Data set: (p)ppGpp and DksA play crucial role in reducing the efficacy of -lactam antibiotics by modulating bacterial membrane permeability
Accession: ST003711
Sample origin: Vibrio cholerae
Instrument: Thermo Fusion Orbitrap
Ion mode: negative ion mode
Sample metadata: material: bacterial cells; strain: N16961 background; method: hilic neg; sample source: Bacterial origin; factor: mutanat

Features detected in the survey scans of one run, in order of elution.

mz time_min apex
727.0197 7.44 1.1e5
141.4635 7.44 1.1e5
888.9912 7.44 1.1e5
832.9850 7.44 1.1e5
739.5018 7.44 1.1e5
768.0212 7.44 1.0e5
850.0247 7.44 9.8e4
523.0012 7.44 9.7e4
780.5034 7.44 8.6e4
865.0298 7.44 8.4e4
860.9961 7.44 8.2e4
686.0176 7.44 7.6e4
970.9950 7.44 6.7e4
813.9958 7.44 6.7e4
914.9874 7.44 6.6e4
932.0276 7.44 6.5e4
784.9751 7.44 6.5e4
944.0089 7.44 6.4e4
533.9926 7.44 6.1e4
802.0148 7.44 5.6e4
141.1160 7.44 5.3e4
141.0168 7.47 1.0e8
223.0201 7.47 1.7e7
427.0187 7.47 1.3e6
509.0218 7.47 1.0e6
181.0094 7.47 5.1e5
124.0015 7.47 2.1e5
731.0127 7.47 1.6e5
778.9926 7.47 1.4e5
772.9946 7.47 1.1e5
873.9864 7.47 9.4e4
891.0265 7.47 9.3e4
813.0160 7.47 9.1e4
526.9879 7.47 8.5e4
649.9891 7.47 7.7e4
140.5739 7.47 5.8e4
635.9919 7.47 5.7e4
751.4826 7.47 5.1e4
937.0010 7.47 5.0e4
99.0062 7.50 6.4e5
403.0002 7.50 5.8e5
485.0033 7.50 5.4e5
320.9972 7.50 5.3e5
567.0064 7.50 4.6e5
649.0097 7.50 3.1e5
590.9678 7.50 1.4e5
672.9710 7.50 1.3e5
264.0161 7.50 1.2e5
140.9995 7.50 8.8e4
388.9845 7.50 8.8e4
552.9909 7.50 8.5e4
470.9876 7.50 8.1e4
754.9739 7.50 7.6e4
634.9942 7.50 7.1e4
836.9778 7.50 7.0e4
306.9816 7.50 6.8e4
918.9810 7.50 6.2e4
141.0390 7.50 6.1e4
142.9959 7.50 5.8e4
746.9876 7.50 5.7e4
360.9897 7.53 2.3e5
442.9928 7.53 1.5e5
278.9866 7.53 1.4e5
238.9940 7.53 1.3e5
508.9645 7.53 1.2e5
524.9958 7.53 8.3e4
450.9802 7.53 7.0e4
426.9615 7.53 6.6e4
246.9813 7.56 2.0e5
344.9584 7.56 5.5e4
262.9553 7.59 8.1e4
157.9941 7.80 6.1e4
134.0471 7.80 5.1e4
122.0246 8.12 5.6e4
89.0242 8.12 5.3e4
96.9696 8.30 1.8e5
111.0198 8.30 6.8e4
98.9667 8.47 5.2e4
145.0981 8.53 4.5e5
173.1043 8.62 1.1e5
122.0246 8.95 5.6e4
98.9667 8.98 5.0e4
108.9018 9.54 5.1e4
111.0198 9.71 7.2e4
121.0293 9.89 6.3e4
98.9667 9.98 5.7e4
98.9667 10.27 5.2e4
98.9667 10.39 5.0e4
294.9032 10.66 5.2e4
98.9667 11.01 5.3e4
111.0198 11.07 7.2e4
122.0246 11.13 5.6e4
108.9018 11.22 5.6e4
122.0246 11.39 5.5e4
98.9667 11.42 5.4e4
98.9667 11.54 5.0e4
98.9667 11.87 5.5e4
122.0246 12.28 5.6e4
157.9941 12.52 5.5e4
116.9723 12.69 5.5e4
121.0293 13.02 6.4e4
122.0246 13.29 5.6e4
122.0246 13.46 5.5e4
98.9667 13.49 4.9e4
98.9667 13.67 5.0e4
122.0246 13.70 6.0e4
98.9667 13.96 5.0e4
122.0246 14.36 5.4e4
122.0246 14.65 6.1e4
98.9667 15.07 5.0e4
122.0246 15.30 6.0e4
98.9667 15.39 5.0e4
116.9723 15.53 5.5e4
116.9723 16.03 5.1e4
98.9667 16.03 4.9e4
98.9667 16.25 5.3e4
108.9018 16.34 5.2e4
122.0246 16.42 5.9e4
201.0255 16.60 6.1e4
98.9667 16.68 5.1e4
217.0031 16.79 1.3e5
98.9667 16.82 5.1e4
116.9723 17.20 5.5e4
201.0255 17.73 5.5e4
116.9723 17.90 5.3e4
116.9723 18.14 5.3e4
122.0246 18.20 5.9e4
98.9667 18.26 4.9e4
98.9667 18.57 5.0e4
116.9723 18.66 5.0e4
108.9018 18.77 5.0e4
122.0246 18.80 5.6e4
98.9667 18.80 5.3e4
101.0242 18.89 5.0e4
116.9723 18.94 4.9e4
122.0246 19.09 6.2e4
89.0242 19.12 6.9e4
111.0198 19.21 7.8e4
116.9723 19.27 5.0e4
122.0246 19.33 5.3e4
98.9667 19.33 5.0e4
265.1481 19.39 5.2e4
297.1531 19.42 2.7e5
311.1688 19.45 9.8e5
325.1845 19.48 8.2e5
279.2331 19.48 1.2e5
255.2331 19.51 1.1e6
281.2488 19.51 2.3e5
339.2001 19.51 1.9e5
269.2488 19.51 5.3e4
283.2644 19.54 1.1e6
166.9836 19.54 1.5e5
111.0198 19.54 5.8e4
227.0049 19.63 1.1e5
134.8945 19.66 5.0e4
116.9723 19.83 5.1e4
134.8945 19.92 4.9e4
158.9700 20.07 5.9e4
134.8945 20.19 5.9e4
360.3122 20.28 5.0e4
115.0763 20.37 5.7e4
114.9801 20.45 5.6e4
98.9667 20.45 5.3e4
144.1109 20.45 4.9e4
116.9723 20.54 4.9e4
98.9667 20.63 5.7e4
135.9208 21.08 5.2e4
101.0606 21.49 6.6e4
135.9208 21.81 6.3e4
94.9249 22.08 6.1e4
118.9306 22.14 5.1e4
101.0606 22.17 6.5e4
135.9208 22.17 6.2e4
101.0606 22.32 6.4e4
197.8079 22.35 6.9e4
195.8108 22.35 5.2e4
157.9941 22.41 5.7e4
101.0606 22.52 6.2e4
